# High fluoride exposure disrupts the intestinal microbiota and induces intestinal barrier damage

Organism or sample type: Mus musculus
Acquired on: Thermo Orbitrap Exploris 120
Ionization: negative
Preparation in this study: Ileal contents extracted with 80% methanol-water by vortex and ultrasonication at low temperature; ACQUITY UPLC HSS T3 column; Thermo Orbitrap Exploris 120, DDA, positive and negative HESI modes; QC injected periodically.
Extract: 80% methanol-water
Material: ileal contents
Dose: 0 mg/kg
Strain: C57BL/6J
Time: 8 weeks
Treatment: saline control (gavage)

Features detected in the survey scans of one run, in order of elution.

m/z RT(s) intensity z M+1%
575.3575 339 1.3e6 1 38
947.6088 340 2.9e6 1 51
886.6159 340 2.1e6 1 51
608.3169 340 1.3e6 1 37
173.9258 340 1.4e6 - -
129.9361 340 9.3e5 - -
557.3193 340 5.5e5 1 34
640.2547 341 3.3e6 1 41
484.3168 341 1.3e6 1 33
610.2650 341 6.5e5 - -
902.6105 341 6.0e5 1 59
135.0839 341 5.0e5 - -
480.3079 341 2.4e6 1 23
688.2602 341 6.1e5 - -
465.3215 341 2.0e6 1 35
790.5588 341 3.1e6 1 46
469.2949 341 2.3e6 1 30
623.3418 341 1.1e6 - -
960.6412 341 8.7e5 1 55
395.1521 341 7.7e5 1 26
239.0669 341 5.8e5 - -
488.2467 342 2.6e6 1 32
91.0035 342 2.5e6 - -
364.2483 342 1.5e6 1 25
460.3171 343 2.9e6 1 31
388.2484 343 1.9e6 1 24
391.2367 343 5.9e5 - -
536.2422 343 4.9e5 - -
355.2592 343 3.1e6 1 21
442.2954 343 7.5e5 1 30
567.3491 343 7.2e5 - -
455.1844 343 7.1e5 1 35
463.3423 343 5.7e5 1 32
509.3469 343 5.8e5 1 33
637.3946 343 1.6e6 1 42
414.2641 343 5.1e5 - -
343.2269 344 3.6e6 - -
101.9335 344 3.1e6 - -
407.2792 344 1.0e6 1 33
483.3114 344 8.5e5 - -
465.2733 344 6.9e5 1 24
575.2274 344 5.3e5 1 42
529.2216 344 2.4e6 1 34
747.5640 344 5.3e5 - -
555.2161 345 1.2e6 1 40
577.3011 345 1.0e6 1 38
475.3057 346 3.5e6 1 34
364.2482 346 1.1e6 1 22
507.2162 346 2.7e6 1 37
455.3157 346 1.5e6 1 29
501.3215 346 1.3e6 1 29
190.9281 346 9.0e5 - -
101.9335 346 3.5e6 - -
441.2750 346 4.6e6 1 29
373.2375 346 3.3e6 1 27
341.2115 346 8.1e5 1 25
578.2186 346 6.7e5 1 46
355.2269 346 6.1e5 1 29
356.1892 346 5.2e5 - -
531.2159 347 2.1e6 1 42
444.3110 347 9.2e5 1 32
541.2002 347 8.6e5 1 37
467.2669 347 5.6e5 - -
405.2637 347 1.5e6 1 27
498.3539 347 9.1e5 1 38
233.1542 347 2.3e6 1 17
344.2305 347 7.8e5 - -
380.1652 347 6.7e5 1 33
474.2678 347 6.2e5 1 47
458.0842 347 4.9e5 - -
445.1734 347 4.9e5 1 24
397.1678 348 2.8e6 1 27
416.1418 348 1.2e6 1 31
333.2193 348 7.9e5 - -
243.1961 348 6.1e5 - -
792.5748 348 5.1e5 1 38
101.9335 348 3.8e6 - -
436.2825 348 1.6e6 - -
818.5902 348 9.9e5 1 53
365.2298 348 5.4e5 1 29
493.2002 348 2.6e6 1 35
153.8682 348 2.5e6 - -
638.2758 348 1.8e6 1 40
155.8653 348 1.7e6 - -
556.3172 348 9.0e5 - -
429.2514 348 6.2e5 1 22
378.2639 348 7.9e5 1 28
340.2484 349 2.6e6 1 20
517.2004 349 1.4e6 1 40
666.2705 349 7.6e5 1 45
426.2674 349 1.9e6 1 30
402.2640 349 1.7e6 1 28
683.3848 349 1.5e6 1 39
440.1740 349 5.0e5 1 34
317.2116 349 6.2e5 1 22
91.0035 350 2.2e6 - -
450.2677 350 9.2e5 - -
313.2377 350 5.6e5 - -
101.9335 350 3.8e6 - -
440.2798 350 3.3e6 1 29
464.2797 350 3.2e6 1 35
524.3350 350 1.6e6 1 25
451.2693 350 9.7e5 - -
293.2116 350 1.5e6 1 20
456.2748 350 1.0e6 1 31
489.2998 350 9.2e5 1 29
407.2787 350 9.2e5 1 30
509.3475 351 7.9e5 1 37
463.3418 351 6.9e5 1 31
457.2106 351 7.4e5 1 36
526.3509 351 6.7e5 1 33
345.2428 351 5.0e5 1 26
499.3057 351 2.2e6 1 33
553.2267 351 6.0e5 1 54
462.3328 351 5.8e5 - -
100.9365 352 5.8e5 - -
316.7783 352 5.1e5 - -
358.2377 352 3.3e6 1 23
328.2487 352 1.4e6 1 22
378.2640 352 8.2e5 1 22
486.2854 352 5.5e5 1 24
101.9335 352 3.8e6 - -
334.2381 352 2.3e6 1 23
321.2430 352 7.1e5 1 16
417.2273 353 2.5e6 1 29
432.2747 353 1.8e6 1 31
337.2377 353 8.8e5 1 22
408.2738 353 1.6e6 1 24
284.2226 353 3.7e6 1 17
343.2270 354 2.0e6 1 22
293.2116 354 2.0e6 1 24
465.2855 354 6.2e5 - -
514.1895 354 2.3e6 1 35
466.2922 354 1.7e6 - -
314.1391 355 8.0e5 1 19
577.3734 356 1.8e6 1 33
433.3063 356 1.7e6 1 30
592.3610 356 1.1e6 1 42
334.2380 356 1.8e6 1 24
479.3370 356 1.5e6 1 33
433.3314 356 1.0e6 1 30
98.9390 356 2.1e6 - -
354.2641 356 1.4e6 1 24
383.2906 356 8.0e5 1 23
626.2757 357 7.4e5 1 40
516.2058 357 4.9e5 - -
426.2410 357 6.5e5 1 30
475.3249 357 6.1e5 1 25
502.1661 357 5.0e5 1 27
490.1893 357 4.4e6 1 34
402.2409 357 1.8e6 1 30
579.3894 357 1.7e6 1 33
733.5359 357 8.9e5 1 47
757.5360 357 8.0e5 1 44
527.1057 357 6.8e5 1 25
434.2517 358 7.8e5 1 23
399.2532 358 6.7e5 1 32
429.2597 358 6.3e5 1 31
464.1953 358 5.7e5 1 23
419.2907 358 1.6e6 1 25
375.2531 358 6.7e5 1 31
450.2675 358 1.9e6 - -
117.9284 359 3.7e6 - -
98.9390 359 3.1e6 - -
372.2535 359 1.4e6 1 26
518.1418 359 1.8e6 - -
348.2536 359 1.4e6 1 22
369.2749 359 8.1e5 1 27
577.3733 359 1.4e6 1 39
393.2764 359 7.0e5 1 25
538.2580 359 6.8e5 1 43
438.3329 360 1.8e6 1 35
397.2043 360 6.2e5 1 25
100.9370 360 5.2e5 - -
192.9284 360 5.0e5 - -
117.9284 360 4.1e6 - -
217.8535 360 1.1e6 - -
496.2671 360 1.1e6 - -
557.1506 360 1.1e6 - -
590.2205 360 3.0e6 1 45
410.1631 360 1.2e6 1 28
526.2724 360 8.3e5 1 44
558.2822 360 6.1e5 1 41
528.2051 361 4.4e6 1 37
310.2382 361 3.8e6 1 20
441.2847 361 8.4e5 1 40
346.2147 361 6.3e5 - -
432.2781 361 2.5e6 1 23
532.2033 361 1.6e6 1 35
464.2565 361 9.3e5 1 36
194.9055 361 7.5e5 - -
279.7666 361 5.0e5 - -
520.1388 362 1.6e6 1 29
234.8194 362 1.1e6 - -
257.2117 362 7.6e5 - -
521.3973 362 5.9e5 1 26
369.1729 362 1.8e6 1 27
201.8017 362 1.8e6 - -
317.2115 362 6.5e5 1 22
531.4257 362 6.5e5 1 36
